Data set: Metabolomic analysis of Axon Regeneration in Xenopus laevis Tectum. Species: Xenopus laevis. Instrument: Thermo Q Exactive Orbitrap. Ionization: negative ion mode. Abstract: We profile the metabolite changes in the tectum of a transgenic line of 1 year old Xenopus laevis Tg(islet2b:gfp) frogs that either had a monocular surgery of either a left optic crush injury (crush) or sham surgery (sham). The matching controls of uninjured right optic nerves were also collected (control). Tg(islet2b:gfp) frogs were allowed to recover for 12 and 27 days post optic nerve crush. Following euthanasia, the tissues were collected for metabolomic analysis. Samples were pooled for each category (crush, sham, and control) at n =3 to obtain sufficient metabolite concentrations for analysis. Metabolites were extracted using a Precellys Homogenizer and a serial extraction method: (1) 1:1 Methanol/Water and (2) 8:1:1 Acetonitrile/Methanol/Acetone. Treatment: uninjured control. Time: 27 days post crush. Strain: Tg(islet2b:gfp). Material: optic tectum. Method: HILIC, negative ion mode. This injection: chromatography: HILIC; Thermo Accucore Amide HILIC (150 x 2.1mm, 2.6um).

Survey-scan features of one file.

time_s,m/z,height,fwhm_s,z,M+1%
748,262.9763,6.2e3,3,-,-
748,210.8235,6.1e3,6,-,-
748,169.8733,6.0e3,8,-,-
748,298.0968,5.5e3,3,-,-
748,270.0654,5.3e3,5,-,-
748,157.8623,5.3e3,13,-,-
748,284.0811,4.7e3,12,-,-
748,92.9268,4.6e3,5,-,-
748,162.8342,4.5e3,5,-,-
748,196.9465,4.4e3,9,-,-
748,203.7987,4.4e3,10,-,-
748,206.0125,4.3e3,4,-,-
748,182.0220,4.3e3,6,-,-
748,140.9118,4.3e3,4,-,-
748,236.0959,4.3e3,6,-,-
748,196.9119,4.2e3,10,-,-
748,150.9407,4.0e3,5,-,-
748,159.8686,4.0e3,5,-,-
748,156.0559,3.9e3,13,-,-
748,162.9021,3.8e3,7,-,-
748,142.8957,3.8e3,6,-,-
748,222.0802,3.6e3,5,-,-
748,421.2271,3.5e3,14,-,-
748,182.9881,3.5e3,13,-,-
748,118.9297,3.2e3,9,-,-
748,146.9650,3.2e3,6,-,-
748,106.0215,2.9e3,8,-,-
748,203.8440,2.6e3,6,-,-
748,260.1407,2.4e3,13,-,-
748,88.0028,2.3e3,17,-,-
748,241.7579,2.3e3,13,-,-
748,87.7198,2.2e3,8,-,-
750,168.9119,2.6e3,14,-,-
752,132.8668,5.1e4,4,-,-
755,134.8651,5.6e4,4,-,-
755,201.8017,5.6e4,4,-,-
755,105.0182,4.9e4,4,-,-
755,189.8577,4.6e4,4,-,-
755,158.8460,4.2e4,4,-,-
755,136.8622,4.1e4,4,-,-
755,219.8552,2.8e4,4,-,-
755,221.8523,2.5e4,4,-,-
755,180.9726,2.1e4,4,-,-
755,166.8325,1.9e4,5,-,-
755,190.9280,1.8e4,7,-,-
755,82.9707,1.7e4,4,-,-
755,255.8223,1.7e4,7,-,-
755,204.9439,1.7e4,10,-,-
755,92.0058,1.7e4,4,-,-
755,161.8417,1.6e4,5,-,-
755,127.0003,1.6e4,4,-,-
755,136.8610,1.6e4,4,-,-
755,170.8702,1.6e4,4,-,-
755,257.0531,1.4e4,6,-,-
755,198.8080,1.2e4,7,-,-
755,119.0340,1.2e4,6,-,-
755,248.9607,1.2e4,5,-,-
755,180.8991,1.2e4,5,-,-
755,196.8110,1.1e4,4,-,-
755,155.8734,9.4e3,6,-,-
755,223.8494,9.2e3,6,-,-
755,184.8861,9.0e3,7,-,-
755,172.8673,8.8e3,5,-,-
755,138.8592,8.3e3,7,-,-
755,93.0067,7.7e3,4,-,-
755,194.9149,7.2e3,7,-,-
755,441.6816,7.1e3,16,-,-
755,174.9555,7.0e3,4,-,-
755,102.9557,6.7e3,6,-,-
755,439.6846,6.4e3,9,-,-
755,262.9765,5.2e3,7,-,-
755,188.9713,4.6e3,7,-,-
758,87.7170,2.0e3,16,-,-
764,84.9499,2.3e4,4,-,-
764,136.8620,1.6e4,3,-,-
764,187.8605,1.5e4,4,-,-
766,193.8151,1.2e4,6,-,-
766,789.4506,2.0e3,16,-,-
767,134.8638,3.3e4,3,-,-
767,190.9278,6.3e3,9,-,-
768,235.0837,5.3e4,6,1,10
768,205.8394,3.9e4,6,-,-
768,189.8576,3.8e4,3,-,-
768,207.8365,3.8e4,6,-,-
768,255.8224,2.7e4,4,-,-
768,158.9903,9.8e3,16,-,-
768,186.1032,9.6e3,5,-,-
768,184.8859,9.4e3,9,-,-
768,200.1190,7.6e3,5,-,-
768,214.1347,7.5e3,5,-,-
768,135.9700,7.0e3,3,-,-
768,148.0065,6.7e3,5,-,-
768,437.6880,5.3e3,6,-,-
768,169.8732,5.0e3,7,-,-
768,179.8411,4.7e3,5,-,-
768,228.9940,4.6e3,12,-,-
768,128.8771,3.6e3,7,-,-
768,125.8981,3.3e3,9,-,-
768,270.0655,3.1e3,4,-,-
768,161.8492,2.1e3,5,-,-
769,158.8460,5.8e4,4,-,-
769,218.0933,5.6e4,6,1,10
769,84.9500,4.9e4,4,-,-
769,219.8552,4.8e4,5,-,-
769,221.8523,4.6e4,3,-,-
769,170.8702,2.9e4,4,-,-
769,257.8195,2.8e4,5,-,-
769,82.9707,2.7e4,12,-,-
769,180.9725,2.5e4,6,-,-
769,136.8610,2.3e4,4,-,-
769,204.9438,2.2e4,5,-,-
769,180.8991,1.9e4,4,-,-
769,172.8673,1.7e4,5,-,-
769,286.0813,1.5e4,7,-,-
769,119.0339,1.4e4,8,-,-
769,248.9607,1.4e4,6,-,-
769,223.8494,1.3e4,5,-,-
769,439.6848,1.3e4,5,-,-
769,155.8734,1.3e4,4,-,-
769,441.6818,1.3e4,5,-,-
769,209.8335,1.3e4,5,-,-
769,381.1607,1.2e4,4,1,16
769,123.9011,1.2e4,5,-,-
769,93.0067,1.1e4,6,-,-
769,191.8547,9.2e3,5,-,-
769,259.8166,9.1e3,5,-,-
769,194.9149,8.8e3,5,-,-
769,159.8444,8.7e3,6,-,-
769,218.9596,7.6e3,5,-,-
769,182.8963,7.3e3,4,-,-
769,186.8831,6.9e3,5,-,-
769,443.6789,6.8e3,5,-,-
769,92.9268,6.6e3,9,-,-
769,194.9883,6.5e3,7,-,-
769,174.9555,6.5e3,5,-,-
769,179.9023,6.4e3,5,-,-
769,126.8800,6.2e3,7,-,-
769,188.9713,6.0e3,5,-,-
769,262.9765,5.6e3,8,-,-
769,203.9469,5.5e3,5,-,-
769,185.8652,5.2e3,5,-,-
769,146.9378,5.1e3,10,-,-
769,177.8443,5.0e3,4,-,-
769,129.9748,5.0e3,5,-,-
769,236.0961,4.9e3,4,-,-
769,316.9483,4.7e3,10,-,-
769,94.9239,4.7e3,6,-,-
769,159.8780,4.6e3,7,-,-
769,196.9466,4.4e3,8,-,-
769,206.9443,4.2e3,12,-,-
769,220.9601,3.9e3,5,-,-
769,307.9611,3.9e3,13,-,-
769,157.8623,3.9e3,7,-,-
769,305.9636,3.8e3,9,-,-
769,193.9180,3.8e3,5,-,-
769,173.0844,3.7e3,8,-,-
769,222.0802,3.6e3,6,-,-
769,125.8993,3.5e3,6,-,-
769,264.9349,3.4e3,8,-,-
769,223.7985,3.3e3,9,-,-
769,192.9284,3.2e3,12,-,-
769,171.8704,3.2e3,12,-,-
769,298.0967,3.1e3,10,-,-
769,284.0811,3.0e3,6,-,-
769,157.8707,3.0e3,5,-,-
769,196.9120,3.0e3,4,-,-
769,181.8993,2.9e3,6,-,-
769,88.0028,2.9e3,8,-,-
769,118.9298,2.8e3,7,-,-
769,469.7128,2.6e3,10,-,-
769,250.1118,2.6e3,8,-,-
769,218.8171,2.6e3,7,-,-
769,183.8891,2.6e3,8,-,-
769,210.8236,2.5e3,8,-,-
769,232.1091,2.5e3,12,-,-
769,231.9317,2.5e3,10,-,-
769,135.0749,2.2e3,8,-,-
769,238.8584,2.2e3,6,-,-
769,150.9408,2.2e3,8,-,-
769,182.8995,1.9e3,10,-,-
769,248.8872,1.9e3,13,-,-
769,188.8609,1.9e3,9,-,-
769,87.7151,1.9e3,18,-,-
769,155.9698,1.9e3,8,-,-
769,196.9153,1.9e3,8,-,-
770,87.7151,2.3e3,5,-,-
771,92.0058,2.7e4,6,-,-
771,91.0040,8.9e3,6,-,-
771,94.9894,6.1e3,6,-,-
771,421.2273,4.2e3,12,-,-
771,330.9641,4.0e3,6,-,-
771,238.9317,3.3e3,6,-,-
771,105.9593,2.8e3,8,-,-
771,142.8958,2.5e3,13,-,-
774,258.9162,2.1e3,8,-,-
774,789.4343,2.0e3,12,-,-
776,257.8194,2.1e4,4,-,-
776,255.8222,2.1e4,4,-,-
776,164.8385,2.6e3,4,-,-
778,789.4517,2.2e3,8,-,-
